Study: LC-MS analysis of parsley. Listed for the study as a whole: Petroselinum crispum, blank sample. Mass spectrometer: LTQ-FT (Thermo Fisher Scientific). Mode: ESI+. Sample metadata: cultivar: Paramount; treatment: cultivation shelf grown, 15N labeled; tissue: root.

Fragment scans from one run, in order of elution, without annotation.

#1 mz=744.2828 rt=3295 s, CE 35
399.288[3%], 417.292[4%], 433.174[2%], 449.340[4%], 475.267[3%], 493.378[3%], 577.530[3%], 578.338[33%], 579.405[17%], 595.328[11%], 596.302[29%], 597.409[11%], 613.299[9%], 614.250[6%], 632.465[3%], 650.347[5%], 668.333[4%], 690.322[3%], 707.421[6%], 708.343[59%], 725.449[25%], 726.255[100%]

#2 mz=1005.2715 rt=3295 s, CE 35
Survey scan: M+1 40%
336.974[2%], 449.164[1%], 458.120[1%], 475.097[5%], 519.293[11%], 520.187[8%], 651.380[1%], 663.066[2%], 702.792[1%], 705.189[1%], 728.238[2%], 831.942[1%], 853.196[1%], 858.522[1%], 890.451[1%], 918.499[2%], 970.038[2%], 975.125[43%], 976.238[100%], 987.374[10%], 988.295[9%], 991.942[2%]

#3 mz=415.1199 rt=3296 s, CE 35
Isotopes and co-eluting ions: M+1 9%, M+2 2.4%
162.874[1%], 189.017[1%], 191.060[1%], 207.142[6%], 209.046[6%], 241.022[4%], 265.213[2%], 283.188[2%], 311.123[2%], 329.213[4%], 335.272[2%], 351.132[2%], 369.111[11%], 379.057[17%], 397.036[100%]

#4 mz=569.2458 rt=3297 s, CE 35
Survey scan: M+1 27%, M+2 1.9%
371.366[2%], 389.308[100%], 390.284[23%], 423.347[1%], 493.305[2%], 511.321[2%], 551.355[4%], 552.385[2%]

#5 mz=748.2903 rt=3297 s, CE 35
271.079[25%], 272.145[2%], 433.113[18%], 434.236[3%], 451.326[3%], 495.406[2%], 579.329[3%], 580.552[8%], 581.375[28%], 582.420[4%], 585.381[4%], 598.454[5%], 599.338[25%], 600.391[4%], 617.286[6%], 635.381[4%], 653.394[5%], 671.257[4%], 711.298[48%], 712.311[8%], 729.263[100%], 730.341[16%]

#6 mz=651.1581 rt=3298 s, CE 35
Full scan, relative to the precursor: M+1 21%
271.054[100%], 272.059[36%], 403.169[3%], 404.192[1%], 433.187[5%], 434.185[1%], 475.174[3%], 476.199[2%], 519.183[55%], 520.163[40%], 565.182[7%], 566.120[3%], 633.470[3%]

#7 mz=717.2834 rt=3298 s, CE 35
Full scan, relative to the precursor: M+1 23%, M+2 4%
551.368[3%], 568.310[12%], 569.326[100%], 570.424[1%], 586.314[3%], 587.257[8%], 640.467[2%], 641.388[13%], 681.249[1%], 698.674[3%], 699.409[6%]

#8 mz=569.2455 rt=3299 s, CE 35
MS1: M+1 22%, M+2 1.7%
371.357[2%], 389.237[100%], 390.288[3%], 423.408[1%], 493.396[2%], 511.347[1%], 550.359[2%], 551.352[4%]

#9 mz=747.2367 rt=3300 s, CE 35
271.173[3%], 277.159[2%], 418.392[2%], 433.257[2%], 450.331[2%], 494.333[3%], 579.347[7%], 580.322[34%], 581.411[5%], 597.464[8%], 598.332[25%], 599.321[5%], 616.295[4%], 617.344[2%], 634.337[4%], 652.377[5%], 670.352[3%], 692.455[2%], 710.330[50%], 711.367[7%], 728.285[100%], 729.367[12%]

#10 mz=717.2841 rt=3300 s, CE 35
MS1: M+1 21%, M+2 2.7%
336.276[1%], 407.130[2%], 551.302[2%], 568.254[13%], 569.308[100%], 570.395[1%], 586.267[3%], 587.224[8%], 640.397[3%], 641.344[16%], 681.295[1%], 698.387[3%], 699.323[6%]

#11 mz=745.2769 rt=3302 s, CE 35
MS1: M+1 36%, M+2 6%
271.164[11%], 417.324[2%], 418.370[3%], 433.157[8%], 450.341[2%], 494.408[3%], 579.314[5%], 580.360[30%], 581.402[6%], 585.276[2%], 597.547[8%], 598.345[26%], 599.331[6%], 616.356[6%], 634.320[4%], 652.172[6%], 670.231[4%], 692.370[2%], 710.272[49%], 711.420[8%], 728.247[100%], 729.246[17%]

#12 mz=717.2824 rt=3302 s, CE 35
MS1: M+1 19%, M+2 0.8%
311.222[1%], 407.402[1%], 551.417[2%], 568.483[18%], 569.284[100%], 570.439[1%], 586.123[3%], 587.330[7%], 640.343[3%], 641.350[15%], 698.370[2%], 699.286[5%]

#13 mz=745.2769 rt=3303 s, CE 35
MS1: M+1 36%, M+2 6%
271.071[17%], 418.381[2%], 433.122[12%], 450.285[2%], 494.272[3%], 579.557[8%], 580.361[26%], 581.393[7%], 585.302[3%], 597.346[6%], 598.348[28%], 599.380[6%], 616.231[6%], 617.373[2%], 634.365[4%], 652.319[5%], 670.199[3%], 692.504[2%], 710.279[48%], 711.374[10%], 728.245[100%], 729.273[20%]

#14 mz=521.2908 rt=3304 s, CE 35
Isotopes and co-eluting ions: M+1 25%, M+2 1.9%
323.331[1%], 341.291[3%], 359.391[4%], 373.351[4%], 390.357[8%], 391.348[100%], 435.363[1%], 453.321[3%], 471.490[2%], 485.354[2%], 489.443[2%], 502.448[2%], 503.399[20%]

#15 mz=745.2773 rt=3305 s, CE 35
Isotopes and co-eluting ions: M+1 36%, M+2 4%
271.123[27%], 400.330[3%], 418.266[3%], 433.158[19%], 476.420[2%], 494.346[3%], 579.509[9%], 580.372[29%], 581.352[7%], 585.310[3%], 597.329[5%], 598.336[26%], 599.348[5%], 616.285[7%], 634.384[3%], 652.337[7%], 670.527[2%], 692.440[3%], 710.272[49%], 711.372[9%], 728.212[100%], 729.307[21%]

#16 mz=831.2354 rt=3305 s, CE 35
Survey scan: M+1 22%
259.054[2%], 271.047[81%], 277.173[2%], 313.168[3%], 403.139[2%], 433.187[8%], 475.151[5%], 501.182[3%], 519.170[100%], 543.261[1%], 561.368[1%], 565.368[1%], 583.238[8%], 651.095[2%], 745.315[2%], 787.454[1%], 812.321[1%], 813.342[2%]

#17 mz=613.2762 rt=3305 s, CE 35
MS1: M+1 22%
563.369[13%], 581.275[100%], 595.422[5%]

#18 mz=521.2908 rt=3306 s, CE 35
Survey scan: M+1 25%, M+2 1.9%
341.226[2%], 342.335[2%], 359.306[4%], 360.394[3%], 373.298[5%], 374.343[5%], 391.330[100%], 392.349[79%], 453.336[1%], 454.323[3%], 471.417[3%], 472.377[3%], 486.479[2%], 489.326[2%], 490.488[1%], 503.351[16%], 504.362[20%]

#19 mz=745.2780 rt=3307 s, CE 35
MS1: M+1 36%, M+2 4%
277.122[2%], 341.322[2%], 399.350[4%], 417.288[9%], 433.335[2%], 435.320[2%], 449.337[5%], 475.350[3%], 493.252[5%], 579.309[49%], 596.466[7%], 597.407[41%], 614.271[4%], 615.246[12%], 633.385[5%], 651.405[7%], 669.435[5%], 691.447[2%], 708.743[22%], 709.456[46%], 726.453[39%], 727.296[100%]

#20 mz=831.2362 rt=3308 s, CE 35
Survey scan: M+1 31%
271.054[77%], 277.040[2%], 313.172[4%], 367.260[2%], 403.216[1%], 433.095[8%], 475.183[4%], 501.261[3%], 519.187[100%], 560.997[2%], 583.360[6%], 597.150[1%], 651.128[4%], 745.177[4%], 812.416[1%], 813.290[4%]

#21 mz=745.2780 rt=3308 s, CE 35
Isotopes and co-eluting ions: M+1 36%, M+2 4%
271.052[45%], 417.239[2%], 418.373[3%], 433.087[31%], 436.254[2%], 579.417[7%], 580.337[29%], 581.463[6%], 585.185[7%], 597.425[5%], 598.317[22%], 599.295[10%], 615.599[3%], 616.304[7%], 617.312[3%], 634.446[4%], 652.364[4%], 670.401[4%], 710.272[54%], 711.373[17%], 728.277[100%], 729.387[26%]

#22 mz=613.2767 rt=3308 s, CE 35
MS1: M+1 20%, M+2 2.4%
563.347[14%], 581.261[100%], 595.316[5%]

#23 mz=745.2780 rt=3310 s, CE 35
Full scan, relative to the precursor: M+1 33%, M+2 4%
277.058[2%], 367.221[2%], 399.323[2%], 417.452[11%], 433.345[2%], 449.282[3%], 475.332[2%], 493.189[5%], 578.509[5%], 579.348[39%], 595.816[3%], 596.603[10%], 597.477[36%], 614.587[6%], 615.308[11%], 633.326[8%], 651.331[8%], 669.407[4%], 691.408[3%], 709.211[77%], 726.461[42%], 727.294[100%]

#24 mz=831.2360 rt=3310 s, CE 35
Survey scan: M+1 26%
271.104[70%], 277.096[1%], 313.040[4%], 403.168[2%], 433.108[6%], 475.093[2%], 501.189[2%], 519.201[100%], 561.281[2%], 583.297[7%], 651.296[3%], 745.083[5%], 813.370[5%]

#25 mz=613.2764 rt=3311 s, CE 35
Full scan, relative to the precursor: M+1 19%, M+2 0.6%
505.417[1%], 563.284[14%], 581.275[100%], 595.411[4%]

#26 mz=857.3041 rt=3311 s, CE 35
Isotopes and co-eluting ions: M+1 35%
332.149[18%], 341.024[18%], 345.252[18%], 359.339[19%], 439.243[32%], 476.093[18%], 684.011[22%], 694.516[22%], 708.349[23%], 709.332[42%], 713.215[18%], 717.679[21%], 759.415[22%], 781.247[37%], 782.748[20%], 793.619[53%], 809.263[27%], 826.336[19%], 832.231[18%], 837.365[41%], 839.452[100%], 842.389[18%]

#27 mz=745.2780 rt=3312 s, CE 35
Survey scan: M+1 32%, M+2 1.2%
399.349[2%], 417.296[8%], 435.373[3%], 449.260[3%], 475.366[2%], 493.278[4%], 497.320[2%], 578.448[5%], 579.380[32%], 595.701[2%], 596.345[6%], 597.312[38%], 614.550[6%], 615.412[12%], 633.270[7%], 650.607[2%], 651.448[5%], 669.379[4%], 708.428[16%], 709.346[68%], 726.467[35%], 727.303[100%]

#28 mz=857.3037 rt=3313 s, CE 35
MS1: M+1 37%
285.066[29%], 333.186[24%], 337.100[40%], 447.251[21%], 485.551[24%], 523.618[20%], 569.109[32%], 627.478[26%], 657.347[31%], 687.311[24%], 694.541[24%], 711.585[25%], 723.496[24%], 727.582[21%], 728.770[39%], 767.175[22%], 771.359[43%], 775.971[27%], 820.794[27%], 836.468[62%], 838.565[100%], 839.349[82%]

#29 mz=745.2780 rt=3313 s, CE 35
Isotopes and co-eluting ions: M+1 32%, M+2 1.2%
399.288[2%], 417.400[7%], 418.409[1%], 435.358[2%], 449.369[1%], 579.360[22%], 580.429[5%], 596.689[2%], 597.343[27%], 598.443[6%], 605.455[1%], 615.215[13%], 616.243[3%], 633.216[6%], 651.338[4%], 652.372[2%], 669.327[3%], 691.317[1%], 709.293[55%], 710.358[10%], 727.288[100%], 728.381[16%]

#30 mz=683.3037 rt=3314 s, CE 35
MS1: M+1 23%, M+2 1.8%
271.032[6%], 319.243[32%], 329.263[7%], 337.205[100%], 355.269[6%], 363.235[19%], 373.282[8%], 375.353[8%], 407.337[20%], 439.390[8%], 447.304[6%], 459.416[13%], 485.429[10%], 502.593[5%], 503.415[44%], 535.448[8%], 553.446[19%], 555.274[5%], 621.550[6%], 639.526[7%], 664.378[7%], 665.467[31%]

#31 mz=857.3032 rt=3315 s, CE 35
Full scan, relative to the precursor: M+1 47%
483.166[34%], 629.508[31%], 659.438[54%], 664.482[24%], 677.346[18%], 694.088[24%], 703.264[21%], 713.288[21%], 726.393[40%], 764.176[33%], 771.587[18%], 780.275[44%], 781.032[18%], 798.308[28%], 807.900[29%], 813.207[44%], 814.867[26%], 820.761[26%], 823.638[54%], 827.327[38%], 838.767[100%], 839.544[39%]

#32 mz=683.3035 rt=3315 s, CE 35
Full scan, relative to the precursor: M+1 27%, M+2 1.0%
233.144[8%], 311.155[8%], 319.299[42%], 337.277[100%], 357.324[9%], 363.301[21%], 373.311[14%], 375.301[10%], 407.242[25%], 439.458[8%], 459.365[15%], 485.282[13%], 502.417[7%], 503.445[67%], 535.408[10%], 552.450[8%], 553.428[20%], 607.401[8%], 621.441[8%], 639.539[10%], 664.316[8%], 665.476[44%]

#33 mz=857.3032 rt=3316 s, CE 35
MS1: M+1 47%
399.412[16%], 469.333[14%], 493.394[16%], 523.523[14%], 567.374[26%], 573.381[16%], 580.317[17%], 648.261[24%], 672.550[17%], 679.213[16%], 695.181[25%], 728.550[15%], 751.317[22%], 791.606[32%], 796.387[15%], 814.320[28%], 828.159[16%], 833.885[21%], 839.565[100%], 840.411[43%], 845.662[36%], 847.696[39%]

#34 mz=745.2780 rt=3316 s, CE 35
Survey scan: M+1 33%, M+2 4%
403.237[1%], 417.324[9%], 418.363[2%], 433.307[1%], 435.289[2%], 449.166[2%], 569.283[1%], 579.269[18%], 580.363[5%], 597.281[30%], 598.342[6%], 615.245[15%], 616.291[4%], 633.369[7%], 651.259[4%], 669.318[3%], 670.471[1%], 691.437[1%], 709.306[64%], 710.311[9%], 727.233[100%], 728.268[19%]

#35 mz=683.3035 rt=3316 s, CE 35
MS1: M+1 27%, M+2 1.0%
233.186[11%], 319.302[35%], 320.289[9%], 337.258[100%], 338.392[17%], 357.235[12%], 363.167[28%], 373.269[11%], 375.314[8%], 407.267[20%], 408.441[8%], 459.386[14%], 485.311[10%], 503.392[55%], 504.359[17%], 535.525[7%], 537.337[10%], 553.416[21%], 554.386[10%], 639.462[13%], 665.432[32%], 666.478[13%]

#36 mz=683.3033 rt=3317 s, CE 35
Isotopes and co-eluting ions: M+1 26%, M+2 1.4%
233.123[8%], 245.212[7%], 311.314[8%], 319.364[41%], 337.355[100%], 362.767[12%], 363.391[21%], 373.390[10%], 375.312[10%], 407.456[18%], 439.374[8%], 459.446[16%], 485.432[17%], 502.963[26%], 503.570[44%], 535.430[12%], 537.175[7%], 552.395[7%], 553.420[27%], 621.414[7%], 639.517[13%], 665.448[41%]

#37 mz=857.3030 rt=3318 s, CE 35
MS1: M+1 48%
337.340[23%], 355.102[45%], 481.358[37%], 485.074[22%], 533.321[36%], 560.445[34%], 579.241[36%], 580.334[25%], 610.440[22%], 634.291[56%], 678.490[29%], 680.504[37%], 695.846[23%], 727.416[31%], 728.312[36%], 798.000[39%], 821.319[36%], 822.274[27%], 839.463[66%], 840.411[100%], 842.338[49%], 848.301[39%]

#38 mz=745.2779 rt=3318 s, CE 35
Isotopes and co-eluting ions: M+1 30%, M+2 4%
417.328[14%], 418.380[4%], 435.410[1%], 449.227[2%], 467.270[2%], 493.383[1%], 579.326[20%], 580.326[4%], 597.330[36%], 598.357[7%], 605.288[2%], 615.249[23%], 616.403[6%], 633.287[7%], 634.471[1%], 651.334[4%], 669.362[4%], 670.366[2%], 709.294[56%], 710.372[10%], 727.246[100%], 728.294[17%]

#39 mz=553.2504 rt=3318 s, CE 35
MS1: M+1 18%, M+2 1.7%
243.255[19%], 259.148[10%], 261.194[14%], 277.261[9%], 301.157[5%], 319.179[13%], 329.373[5%], 365.074[5%], 373.317[42%], 397.349[6%], 398.370[8%], 405.356[11%], 423.330[26%], 449.288[6%], 476.483[10%], 477.263[100%], 478.726[4%], 509.387[8%], 517.328[6%], 525.323[7%], 534.378[11%], 535.367[31%]

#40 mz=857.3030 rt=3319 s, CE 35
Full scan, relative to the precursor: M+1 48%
271.009[38%], 300.951[28%], 484.013[19%], 549.372[19%], 561.281[24%], 608.589[30%], 652.936[21%], 693.360[27%], 696.237[44%], 701.346[28%], 705.026[21%], 711.662[28%], 729.295[71%], 729.953[20%], 737.323[18%], 782.147[32%], 797.474[17%], 805.413[27%], 814.453[30%], 821.955[23%], 840.573[54%], 841.287[100%]

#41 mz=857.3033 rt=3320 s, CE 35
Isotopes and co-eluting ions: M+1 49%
271.132[32%], 291.992[13%], 294.291[14%], 376.110[14%], 442.304[28%], 467.280[19%], 475.432[17%], 485.210[15%], 601.521[16%], 617.099[18%], 645.424[27%], 652.139[25%], 653.194[13%], 727.618[12%], 780.454[43%], 782.154[21%], 806.962[11%], 809.017[77%], 822.601[19%], 833.841[25%], 839.376[45%], 840.315[100%]

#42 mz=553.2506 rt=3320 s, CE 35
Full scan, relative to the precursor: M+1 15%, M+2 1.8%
207.134[2%], 243.192[13%], 259.162[4%], 261.177[19%], 277.268[3%], 293.078[4%], 319.208[9%], 355.299[5%], 373.214[36%], 397.348[5%], 398.322[4%], 405.294[10%], 407.447[2%], 423.366[16%], 449.372[3%], 477.214[100%], 478.149[3%], 509.305[6%], 517.218[2%], 525.076[3%], 534.324[10%], 535.401[19%]

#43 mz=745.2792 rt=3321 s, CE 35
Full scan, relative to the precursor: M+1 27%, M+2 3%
271.181[100%], 417.317[9%], 418.408[10%], 433.205[52%], 579.565[4%], 580.337[11%], 581.344[5%], 585.273[9%], 597.400[7%], 598.304[24%], 599.365[13%], 615.232[6%], 616.245[25%], 617.335[11%], 634.253[4%], 652.422[6%], 670.457[6%], 671.559[2%], 710.247[41%], 711.352[10%], 728.292[85%], 729.402[21%]

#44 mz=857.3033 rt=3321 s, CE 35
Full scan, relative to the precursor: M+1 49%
270.958[45%], 321.998[8%], 495.130[13%], 519.209[100%], 590.775[18%], 611.717[12%], 641.252[13%], 651.889[24%], 678.286[10%], 724.705[12%], 728.681[65%], 729.466[94%], 761.099[12%], 762.449[10%], 784.477[10%], 808.547[10%], 811.373[16%], 815.184[16%], 823.165[9%], 825.481[9%], 840.170[9%], 841.527[44%]

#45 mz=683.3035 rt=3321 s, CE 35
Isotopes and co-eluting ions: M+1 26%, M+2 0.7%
233.109[8%], 245.263[7%], 319.265[36%], 320.278[9%], 337.259[100%], 338.378[20%], 363.142[25%], 373.397[12%], 407.319[17%], 439.373[7%], 447.249[10%], 459.437[11%], 485.336[8%], 503.351[54%], 504.371[15%], 535.360[10%], 553.331[23%], 554.424[8%], 621.437[8%], 639.417[15%], 665.414[30%], 666.445[11%]

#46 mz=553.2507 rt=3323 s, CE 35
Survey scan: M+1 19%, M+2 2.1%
207.142[3%], 243.128[11%], 259.130[3%], 261.116[21%], 293.263[5%], 301.267[3%], 319.150[11%], 327.328[2%], 355.434[5%], 365.190[4%], 373.300[31%], 397.217[4%], 398.343[3%], 405.217[7%], 423.179[11%], 431.293[3%], 449.263[8%], 476.514[15%], 477.383[100%], 509.426[7%], 534.461[8%], 535.475[19%]

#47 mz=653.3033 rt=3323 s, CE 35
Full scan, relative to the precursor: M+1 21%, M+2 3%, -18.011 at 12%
271.093[66%], 272.160[41%], 273.039[41%], 339.291[2%], 366.334[3%], 404.165[3%], 477.308[3%], 490.184[2%], 491.333[6%], 519.168[5%], 520.121[14%], 521.238[59%], 527.104[3%], 541.268[2%], 567.319[7%], 592.564[2%], 607.775[4%], 609.195[2%], 635.269[100%], 636.041[2%], 643.320[2%], 643.952[4%]

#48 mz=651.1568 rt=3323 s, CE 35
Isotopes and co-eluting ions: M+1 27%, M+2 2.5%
271.070[100%], 272.143[29%], 403.275[2%], 433.184[6%], 434.246[2%], 475.216[4%], 489.258[6%], 501.119[2%], 502.052[1%], 519.124[69%], 520.205[29%], 565.129[6%], 566.165[3%], 607.534[1%], 633.265[3%]

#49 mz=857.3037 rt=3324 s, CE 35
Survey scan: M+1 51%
271.156[85%], 336.929[14%], 370.238[19%], 403.231[15%], 519.199[100%], 548.575[12%], 549.422[11%], 561.418[32%], 565.424[13%], 575.351[27%], 611.114[40%], 634.996[11%], 683.720[14%], 702.678[11%], 710.217[17%], 711.488[21%], 729.268[77%], 775.550[13%], 782.907[41%], 815.903[13%], 840.372[46%], 841.471[63%]

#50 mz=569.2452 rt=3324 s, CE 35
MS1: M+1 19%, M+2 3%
181.022[3%], 277.119[1%], 311.210[3%], 371.238[2%], 389.220[75%], 390.370[3%], 403.343[7%], 421.197[100%], 438.262[1%], 439.271[12%], 493.379[14%], 505.243[1%], 507.591[2%], 508.361[2%], 511.357[1%], 533.023[2%], 550.356[6%], 551.404[18%], 559.310[1%]

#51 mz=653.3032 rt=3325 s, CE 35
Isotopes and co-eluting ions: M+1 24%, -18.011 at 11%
271.003[72%], 272.142[48%], 273.101[46%], 387.109[2%], 401.036[3%], 405.327[7%], 442.227[2%], 479.779[2%], 489.326[3%], 519.338[7%], 520.301[29%], 521.241[60%], 523.300[2%], 553.547[2%], 566.142[3%], 567.273[14%], 609.703[5%], 613.372[3%], 631.793[2%], 634.652[5%], 635.260[100%], 644.540[2%]

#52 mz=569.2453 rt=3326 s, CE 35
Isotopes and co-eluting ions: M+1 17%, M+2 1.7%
181.017[3%], 259.019[1%], 277.064[1%], 311.204[5%], 371.430[2%], 389.250[59%], 390.354[4%], 403.316[10%], 421.144[100%], 438.495[2%], 439.266[11%], 492.673[3%], 493.405[12%], 508.364[2%], 511.230[2%], 533.402[1%], 550.613[8%], 551.377[11%], 560.139[1%]

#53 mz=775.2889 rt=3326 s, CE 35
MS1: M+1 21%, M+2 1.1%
311.168[3%], 447.309[4%], 465.317[7%], 541.244[4%], 573.242[4%], 591.281[16%], 605.178[3%], 609.328[17%], 613.302[4%], 626.514[4%], 627.357[31%], 645.192[31%], 681.299[4%], 699.368[12%], 720.421[5%], 721.359[30%], 725.312[8%], 738.184[11%], 739.228[100%], 743.374[7%], 756.680[31%], 757.315[80%]

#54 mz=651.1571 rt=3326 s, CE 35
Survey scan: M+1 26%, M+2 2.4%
271.062[100%], 272.175[28%], 313.235[1%], 403.344[2%], 433.103[5%], 434.271[1%], 475.210[4%], 489.266[3%], 501.197[1%], 519.167[56%], 520.228[28%], 565.199[7%], 566.249[3%], 607.072[2%], 633.305[4%]

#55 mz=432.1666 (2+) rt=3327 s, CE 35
130.934[3%], 181.039[3%], 277.178[6%], 293.082[3%], 310.522[2%], 311.231[5%], 315.107[11%], 329.281[2%], 334.998[2%], 358.087[100%], 358.742[7%], 367.046[53%], 394.109[14%], 405.255[3%], 413.346[2%], 422.533[4%], 423.313[7%], 553.315[8%], 585.182[2%], 586.825[2%], 603.407[2%], 733.347[2%]

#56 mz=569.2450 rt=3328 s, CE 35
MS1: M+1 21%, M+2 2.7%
180.908[3%], 259.112[1%], 277.129[2%], 311.152[3%], 371.208[1%], 388.259[3%], 389.289[54%], 390.270[2%], 403.325[10%], 420.367[11%], 421.295[100%], 438.154[1%], 439.266[14%], 492.565[2%], 493.317[14%], 508.385[1%], 511.256[1%], 531.372[1%], 550.551[7%], 551.296[13%], 559.829[1%]

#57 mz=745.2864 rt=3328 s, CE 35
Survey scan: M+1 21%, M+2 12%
271.140[3%], 381.317[3%], 417.335[74%], 435.324[3%], 467.358[6%], 493.223[2%], 568.679[2%], 569.375[5%], 579.366[18%], 583.364[2%], 597.187[61%], 614.433[22%], 615.393[87%], 633.492[2%], 651.402[8%], 668.468[4%], 669.455[22%], 683.371[2%], 708.363[8%], 709.399[23%], 726.255[23%], 727.311[100%]

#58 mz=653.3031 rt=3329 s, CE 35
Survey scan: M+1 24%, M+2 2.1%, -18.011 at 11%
271.109[49%], 272.111[50%], 273.093[35%], 419.485[4%], 435.025[6%], 505.235[4%], 519.072[12%], 520.195[26%], 521.175[87%], 523.440[6%], 563.426[3%], 566.132[5%], 567.212[7%], 607.190[4%], 608.978[4%], 609.707[6%], 612.438[3%], 615.042[4%], 623.273[4%], 634.705[6%], 635.361[100%], 644.018[8%]

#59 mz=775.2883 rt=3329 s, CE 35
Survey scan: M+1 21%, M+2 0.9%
311.077[4%], 447.232[5%], 465.337[6%], 559.257[4%], 573.336[3%], 591.350[14%], 605.294[8%], 608.635[4%], 609.282[25%], 627.215[34%], 645.397[35%], 663.288[3%], 697.195[5%], 698.327[2%], 699.387[15%], 721.291[42%], 738.283[21%], 739.324[100%], 742.420[2%], 743.470[10%], 756.240[15%], 757.270[98%]

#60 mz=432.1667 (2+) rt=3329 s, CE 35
131.003[3%], 180.913[3%], 277.015[2%], 293.213[2%], 311.209[5%], 315.123[8%], 329.014[2%], 358.111[100%], 358.749[6%], 367.077[53%], 367.790[3%], 394.091[14%], 400.334[2%], 405.346[2%], 413.342[3%], 414.249[2%], 422.743[2%], 423.358[9%], 553.225[7%], 585.255[3%], 587.347[4%], 603.385[2%]
